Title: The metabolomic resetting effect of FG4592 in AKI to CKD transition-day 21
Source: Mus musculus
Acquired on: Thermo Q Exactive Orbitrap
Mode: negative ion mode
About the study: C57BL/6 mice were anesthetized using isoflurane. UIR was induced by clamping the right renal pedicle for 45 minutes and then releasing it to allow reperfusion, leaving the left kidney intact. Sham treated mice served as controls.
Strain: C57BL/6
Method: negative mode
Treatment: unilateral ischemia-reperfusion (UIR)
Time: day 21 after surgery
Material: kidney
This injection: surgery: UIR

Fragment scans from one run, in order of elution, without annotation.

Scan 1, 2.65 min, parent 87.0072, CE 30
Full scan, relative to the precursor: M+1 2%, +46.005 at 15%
strong (>30%): 87.0072
medium (5-30%): 59.0121
weak (<5%): 59.9836 70.0403 71.9506

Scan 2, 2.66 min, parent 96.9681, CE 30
strong (>30%): 78.9575
medium (5-30%): 96.9681

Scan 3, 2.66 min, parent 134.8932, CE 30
strong (>30%): 92.0239 134.8934

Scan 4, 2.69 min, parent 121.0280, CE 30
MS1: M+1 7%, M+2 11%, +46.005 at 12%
strong (>30%): 94.0283 121.0281
weak (<5%): 61.9867 66.0332

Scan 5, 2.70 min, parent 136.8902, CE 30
strong (>30%): 93.0330 136.8904
medium (5-30%): 93.0441 94.0280
weak (<5%): 92.0486

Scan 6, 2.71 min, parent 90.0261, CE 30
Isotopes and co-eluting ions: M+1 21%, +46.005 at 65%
strong (>30%): 71.0123 90.0262
medium (5-30%): 59.0120 60.9912 87.0071

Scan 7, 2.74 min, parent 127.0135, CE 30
strong (>30%): 82.0283 84.0438 85.0280 127.0135
medium (5-30%): 83.0485

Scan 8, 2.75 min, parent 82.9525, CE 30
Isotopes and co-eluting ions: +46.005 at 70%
strong (>30%): 82.9526
weak (<5%): 66.9577

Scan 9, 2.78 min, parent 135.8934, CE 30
strong (>30%): 92.0239 135.8935
medium (5-30%): 92.0488 93.0271 93.0329 93.0441
weak (<5%): 108.0439

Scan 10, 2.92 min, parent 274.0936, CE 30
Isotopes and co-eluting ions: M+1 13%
strong (>30%): 89.0228 116.9272 193.0499 274.0940
medium (5-30%): 117.9270 142.0493 158.9769 177.9022 194.0529 202.0713
weak (<5%): 71.0122 96.9583 130.9822 232.0815

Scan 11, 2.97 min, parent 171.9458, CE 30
strong (>30%): 99.9242 115.9193 154.9461 171.9460
medium (5-30%): 74.0231 111.0803 116.9195 127.0745 130.0862 131.0811
weak (<5%): 59.0122 71.0123 85.0278 127.9965 129.0913

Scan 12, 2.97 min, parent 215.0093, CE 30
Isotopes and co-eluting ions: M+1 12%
strong (>30%): 215.0094
weak (<5%): 61.9868 70.3222 81.2948 108.2875 139.1897 149.3951

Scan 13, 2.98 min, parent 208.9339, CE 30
strong (>30%): 59.0119 163.0595 180.9640 204.1443

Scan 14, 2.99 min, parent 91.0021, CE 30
strong (>30%): 53.4174 62.2067 67.8532

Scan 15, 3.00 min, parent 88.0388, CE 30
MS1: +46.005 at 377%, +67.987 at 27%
strong (>30%): 71.0124 88.0389
medium (5-30%): 59.0124
weak (<5%): 60.9913 69.9239

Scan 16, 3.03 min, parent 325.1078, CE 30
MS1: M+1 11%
strong (>30%): 325.1078
weak (<5%): 61.9866 66.8951 74.0047 124.0059 151.0241 164.0378 177.7915 195.0447 222.7503 223.0388 320.2140

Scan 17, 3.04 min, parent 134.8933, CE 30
strong (>30%): 92.0239 134.8934

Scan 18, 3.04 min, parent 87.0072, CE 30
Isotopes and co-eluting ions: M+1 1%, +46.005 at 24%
strong (>30%): 87.0072
medium (5-30%): 59.0120
weak (<5%): 53.9176 63.0034

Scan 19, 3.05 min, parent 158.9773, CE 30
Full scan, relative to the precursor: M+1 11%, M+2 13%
strong (>30%): 130.9823
medium (5-30%): 102.9873 131.9833
weak (<5%): 158.9776

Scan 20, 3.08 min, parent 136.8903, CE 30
strong (>30%): 93.0330 136.8904
medium (5-30%): 92.0237 92.0489 93.0441 94.0282

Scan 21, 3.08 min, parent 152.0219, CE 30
strong (>30%): 108.0190
medium (5-30%): 109.0221
weak (<5%): 126.0297

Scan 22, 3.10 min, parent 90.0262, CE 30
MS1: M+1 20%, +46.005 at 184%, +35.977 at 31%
strong (>30%): 90.0262
medium (5-30%): 59.0123 71.0123 87.0072

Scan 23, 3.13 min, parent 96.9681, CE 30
strong (>30%): 78.9575
medium (5-30%): 96.9681

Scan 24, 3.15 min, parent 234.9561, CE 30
strong (>30%): 82.9526 234.9562
medium (5-30%): 99.9241 125.9272 133.0143 134.0220 151.0250
weak (<5%): 157.9179 207.9449

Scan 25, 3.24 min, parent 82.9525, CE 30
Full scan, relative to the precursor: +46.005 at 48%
strong (>30%): 82.9526
weak (<5%): 66.9576

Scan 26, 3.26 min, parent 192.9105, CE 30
strong (>30%): 192.9108
medium (5-30%): 134.0357 147.0287 174.8994 178.0262
weak (<5%): 52.9592 129.0180 135.0297

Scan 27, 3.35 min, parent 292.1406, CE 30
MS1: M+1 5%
strong (>30%): 130.0860
weak (<5%): 101.0228

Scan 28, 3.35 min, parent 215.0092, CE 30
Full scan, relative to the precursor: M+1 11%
strong (>30%): 215.0095
weak (<5%): 59.0122 107.0258 167.0345 177.9019

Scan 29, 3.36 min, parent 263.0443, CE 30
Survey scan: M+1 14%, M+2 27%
strong (>30%): 130.0859 165.0546
medium (5-30%): 68.0973 87.8730 101.0226 131.0887

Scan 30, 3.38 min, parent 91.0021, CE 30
strong (>30%): 55.0474 65.0131
